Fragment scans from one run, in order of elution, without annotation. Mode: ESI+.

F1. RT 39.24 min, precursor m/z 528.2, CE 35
mass/charge	Rel. Int.
168.0	6.1
186.1	5.0
195.1	2.4
204.0	48.7
248.2	3.2
366.2	100.0
413.2	3.2
456.2	7.4
482.5	5.0
484.4	2.7
485.1	4.0
492.1	5.6
499.4	4.1
507.9	2.7
509.2	16.4
510.2	34.0
511.2	9.3
518.7	2.7

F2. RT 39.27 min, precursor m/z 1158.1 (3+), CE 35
mass/charge	Rel. Int.
890.7	81.4
947.0	54.6
954.3	71.2
1008.6	97.5
1036.2	60.3
1069.9	98.2
1083.0	59.1
1085.2	54.2
1089.3	100.0
1110.8	54.3
1114.7	60.4
1115.8	67.3
1128.1	67.4
1140.0	87.9
1140.7	61.5
1141.7	74.3
1374.4	59.5
1421.4	67.6

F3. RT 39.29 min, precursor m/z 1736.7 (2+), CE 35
mass/charge	Rel. Int.
990.9	24.3
1105.5	28.5
1165.4	18.1
1335.8	25.0
1371.4	23.2
1442.9	24.9
1445.6	28.4
1470.6	34.7
1517.7	29.0
1530.7	57.3
1561.4	19.1
1590.4	100.0
1591.1	61.5
1615.8	80.2
1663.2	32.4
1669.4	19.9
1718.4	35.3
1818.5	21.3

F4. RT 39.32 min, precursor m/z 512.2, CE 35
mass/charge	Rel. Int.
167.9	43.5
186.0	17.0
204.0	100.0
365.6	17.1
366.3	67.9
382.3	5.1
383.2	5.3
448.0	7.2
466.3	24.0
467.4	7.6
468.4	9.7
476.0	7.1
484.2	8.2
493.2	12.7
494.2	44.5
495.3	9.0
497.4	13.5
503.5	8.2

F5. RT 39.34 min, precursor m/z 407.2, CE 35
mass/charge	Rel. Int.
126.1	13.5
138.0	9.1
186.0	7.3
204.1	100.0
221.9	21.4
293.2	5.6
294.1	8.1
314.9	6.1
335.3	7.1
343.2	7.8
362.4	9.1
363.3	12.4
371.2	6.6
378.3	10.0
379.2	14.1
388.3	19.3
389.2	43.0
390.3	9.1

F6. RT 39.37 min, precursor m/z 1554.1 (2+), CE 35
mass/charge	Rel. Int.
1144.9	12.0
1152.9	13.1
1327.5	14.2
1335.4	27.5
1407.8	23.9
1408.5	64.9
1480.8	29.7
1489.4	25.2
1490.0	22.6
1492.3	11.1
1494.4	11.7
1509.5	15.0
1535.8	21.6
1536.8	32.6
1537.7	12.7
1615.8	100.0
1725.2	10.3
1761.7	68.7

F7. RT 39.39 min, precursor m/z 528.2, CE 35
mass/charge	Rel. Int.
204.1	45.8
365.6	13.6
366.2	42.9
414.3	14.7
427.2	13.1
482.3	23.0
483.2	27.0
484.3	24.0
497.3	14.6
499.4	27.0
500.3	22.1
505.7	24.8
508.1	15.4
509.3	79.5
510.3	100.0
511.4	31.0
518.7	24.5
519.5	25.1

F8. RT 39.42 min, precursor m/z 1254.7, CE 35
mass/charge	Rel. Int.
552.2	2.7
586.2	4.5
620.3	2.7
636.2	4.3
654.2	2.4
699.3	6.2
722.4	3.6
731.4	2.6
749.3	15.9
767.4	11.5
835.4	2.4
852.3	2.4
862.4	21.2
880.4	13.2
1008.5	8.2
1089.6	24.0
1107.6	100.0
1236.6	6.7

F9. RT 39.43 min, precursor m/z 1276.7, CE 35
mass/charge	Rel. Int.
623.5	23.9
648.4	5.6
676.3	15.8
865.6	4.3
874.5	5.7
919.7	5.0
966.6	6.0
986.7	4.6
1030.6	72.1
1048.6	5.1
1101.7	100.0
1111.7	18.8
1129.6	35.3
1147.7	70.3
1214.7	7.2
1232.8	41.7
1258.2	7.1
1258.8	53.5

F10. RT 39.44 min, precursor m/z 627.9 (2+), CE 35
mass/charge	Rel. Int.
247.1	25.8
375.3	53.8
463.8	28.7
488.3	27.7
507.3	14.6
545.4	16.5
601.5	22.1
609.4	16.7
610.3	25.4
618.9	49.9
730.4	43.9
767.4	30.0
843.5	16.6
862.4	40.3
880.4	93.1
944.5	42.6
1008.5	91.7
1107.6	100.0

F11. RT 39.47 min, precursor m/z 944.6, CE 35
mass/charge	Rel. Int.
344.2	3.7
375.2	4.0
439.3	5.9
457.3	11.7
488.3	3.5
534.4	2.5
542.4	4.0
552.3	13.5
555.2	2.2
570.2	19.5
601.5	2.5
698.2	10.9
730.4	2.6
769.5	2.3
779.6	24.6
797.5	100.0
923.4	3.7
926.7	4.8

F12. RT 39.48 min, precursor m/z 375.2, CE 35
mass/charge	Rel. Int.
129.1	100.0
148.0	12.1
183.1	36.7
210.3	6.7
211.1	14.1
228.1	59.9
229.1	2.2
247.0	69.6
339.3	3.7
340.3	2.2
356.2	2.1
357.2	17.2
358.2	36.8

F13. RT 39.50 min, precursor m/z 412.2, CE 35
mass/charge	Rel. Int.
136.1	10.6
265.1	95.9
277.1	100.0
283.1	4.2
311.1	11.6
365.2	3.9
367.1	4.1
368.1	4.0
393.5	2.7
394.3	3.5

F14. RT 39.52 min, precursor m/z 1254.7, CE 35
mass/charge	Rel. Int.
552.2	3.2
586.3	3.3
620.2	2.6
636.2	4.5
654.3	2.4
699.5	4.3
722.3	3.6
731.4	2.2
748.8	2.1
749.4	13.1
767.3	10.3
862.4	20.0
880.4	11.3
1008.5	8.4
1079.6	2.1
1089.6	23.9
1107.6	100.0
1236.6	6.8

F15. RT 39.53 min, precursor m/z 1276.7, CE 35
mass/charge	Rel. Int.
623.5	23.9
648.4	6.1
676.4	14.5
865.5	4.9
874.6	5.5
919.6	5.3
966.7	7.8
1030.6	74.5
1048.6	5.0
1057.7	5.4
1101.7	100.0
1103.6	5.3
1111.6	18.8
1129.6	37.8
1147.7	70.3
1214.7	6.5
1232.7	43.9
1258.7	60.0

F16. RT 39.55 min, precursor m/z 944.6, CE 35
mass/charge	Rel. Int.
344.2	3.5
375.3	4.9
439.1	6.8
457.2	12.3
488.2	4.8
542.3	4.4
552.2	13.8
555.5	2.3
570.3	21.9
601.5	2.3
698.3	10.3
761.5	2.3
769.5	2.9
779.5	25.3
797.5	100.0
923.4	5.9
925.9	2.6
926.6	7.0

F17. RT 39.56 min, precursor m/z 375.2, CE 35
mass/charge	Rel. Int.
129.1	100.0
148.0	11.0
183.1	34.4
210.3	6.5
211.2	14.9
228.1	58.2
229.1	2.4
247.1	67.3
339.2	4.3
340.2	2.1
357.4	21.7
358.3	30.3

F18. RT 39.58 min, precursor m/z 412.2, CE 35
mass/charge	Rel. Int.
136.1	10.3
187.2	11.8
214.9	11.9
255.2	5.0
264.4	5.8
265.1	86.7
277.1	100.0
283.1	13.0
326.2	12.7
350.2	4.3
351.2	4.5
366.2	4.4
367.4	5.6
368.3	17.3
369.3	5.0
393.2	35.1
394.2	27.9
395.2	4.2

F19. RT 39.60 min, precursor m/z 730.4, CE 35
mass/charge	Rel. Int.
242.1	8.6
243.1	4.0
356.1	5.1
375.2	9.5
466.4	5.5
484.2	20.2
488.4	9.9
547.4	9.7
565.4	68.2
582.9	4.8
583.5	64.1
601.3	2.4
694.4	3.1
711.9	11.4
712.5	100.0
713.3	2.5

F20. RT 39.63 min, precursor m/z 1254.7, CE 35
mass/charge	Rel. Int.
507.2	2.1
552.2	2.7
586.4	3.3
620.3	2.1
636.3	4.3
654.3	2.4
699.3	5.9
722.3	2.6
731.3	3.0
749.3	15.2
767.3	10.7
862.4	19.3
880.4	12.9
1008.5	8.1
1079.6	2.4
1089.6	24.3
1107.6	100.0
1236.6	6.9

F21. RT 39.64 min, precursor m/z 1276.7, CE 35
mass/charge	Rel. Int.
623.5	23.6
648.5	5.5
676.4	14.2
874.6	5.3
919.5	5.2
966.6	6.9
1030.0	7.4
1030.7	66.1
1057.8	5.9
1085.7	5.2
1101.7	100.0
1111.7	18.7
1129.0	5.7
1129.7	32.7
1147.7	76.2
1214.6	6.7
1232.8	42.9
1258.8	56.5

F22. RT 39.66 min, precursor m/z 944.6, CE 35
mass/charge	Rel. Int.
344.2	3.3
375.2	4.5
421.1	2.4
439.2	6.2
457.2	9.6
488.3	3.4
542.2	3.7
552.4	15.0
569.8	3.5
570.4	14.6
601.5	3.0
698.4	8.3
769.5	2.5
779.6	24.6
797.5	100.0
923.4	7.6
926.2	4.6
926.8	2.7

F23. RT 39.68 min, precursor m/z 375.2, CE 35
mass/charge	Rel. Int.
129.1	100.0
148.0	11.5
183.1	34.6
210.3	5.2
211.1	14.5
228.1	59.8
229.1	2.5
247.0	69.5
339.2	5.0
340.3	2.1
356.3	2.4
357.3	19.6
358.3	34.3

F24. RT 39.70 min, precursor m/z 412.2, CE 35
mass/charge	Rel. Int.
136.1	11.0
187.2	3.5
265.1	95.8
277.1	100.0
283.1	4.3
311.0	10.7
326.2	2.2
365.1	3.6
366.2	2.5
367.2	5.4
368.2	5.9
393.2	4.8
394.2	7.3
395.2	2.8

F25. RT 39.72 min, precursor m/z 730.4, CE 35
mass/charge	Rel. Int.
242.1	8.3
243.1	3.0
356.1	7.1
375.3	11.7
466.2	5.3
484.3	19.0
488.4	11.5
547.3	11.9
555.5	3.0
565.5	66.9
583.4	64.2
601.5	2.7
694.4	2.5
712.4	100.0

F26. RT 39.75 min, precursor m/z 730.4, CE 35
mass/charge	Rel. Int.
215.0	2.4
242.1	7.4
243.0	2.8
338.1	2.2
356.2	7.3
375.3	9.3
466.4	2.6
484.2	18.1
488.3	8.6
547.4	8.8
565.5	57.0
583.4	61.1
601.4	2.6
694.5	3.4
707.8	2.5
712.4	100.0

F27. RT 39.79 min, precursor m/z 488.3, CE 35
mass/charge	Rel. Int.
197.1	17.6
225.2	3.0
242.2	100.0
247.2	14.3
256.1	11.1
296.3	3.9
323.2	21.3
324.2	5.6
341.3	77.4
375.3	10.2
384.2	2.5
385.3	2.3
452.4	3.5
453.4	3.4
470.3	16.7
471.3	2.4
479.0	2.4
479.9	2.4

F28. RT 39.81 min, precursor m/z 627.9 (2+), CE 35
mass/charge	Rel. Int.
247.1	24.5
375.3	48.1
534.0	29.2
545.5	24.9
608.1	21.9
609.4	47.7
610.3	87.3
618.2	30.2
619.1	100.0
730.6	24.0
862.4	29.2
880.4	50.5
881.5	32.3
944.5	33.9
1008.4	36.3
1009.4	29.7
1107.6	57.8
1108.6	34.0

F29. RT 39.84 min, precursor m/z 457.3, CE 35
mass/charge	Rel. Int.
187.1	75.1
197.1	9.7
215.1	73.0
243.0	20.0
310.2	8.1
326.1	28.5
343.4	37.1
344.2	80.8
357.2	7.2
411.2	17.8
412.2	9.6
413.2	7.6
421.1	8.4
428.3	18.7
429.2	67.3
438.4	53.0
439.2	100.0
440.1	8.5

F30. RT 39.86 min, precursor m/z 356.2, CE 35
mass/charge	Rel. Int.
129.0	19.8
130.1	2.2
215.2	2.8
227.1	3.0
243.0	100.0
266.3	2.3
267.3	3.0
268.1	2.3
284.2	2.5
310.1	3.0
311.2	7.7
313.1	2.1
327.2	6.7
328.1	6.1
337.4	5.5
338.2	13.3

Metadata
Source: Homo sapiens
Instrument: Thermo LTQ XL
Material: sweat
Treatment: exercise on treadmill
Fraction: gel slice 6
Method: gel loaded with 175ug_Peptide
Sample: chromatography: Reversed phase; Easy-Spray PepMap 50µm x 150µm, 100Å, 2µm
Title: The in-gel proteomic characterization of exercise-induced sweat - (part III)
Accession: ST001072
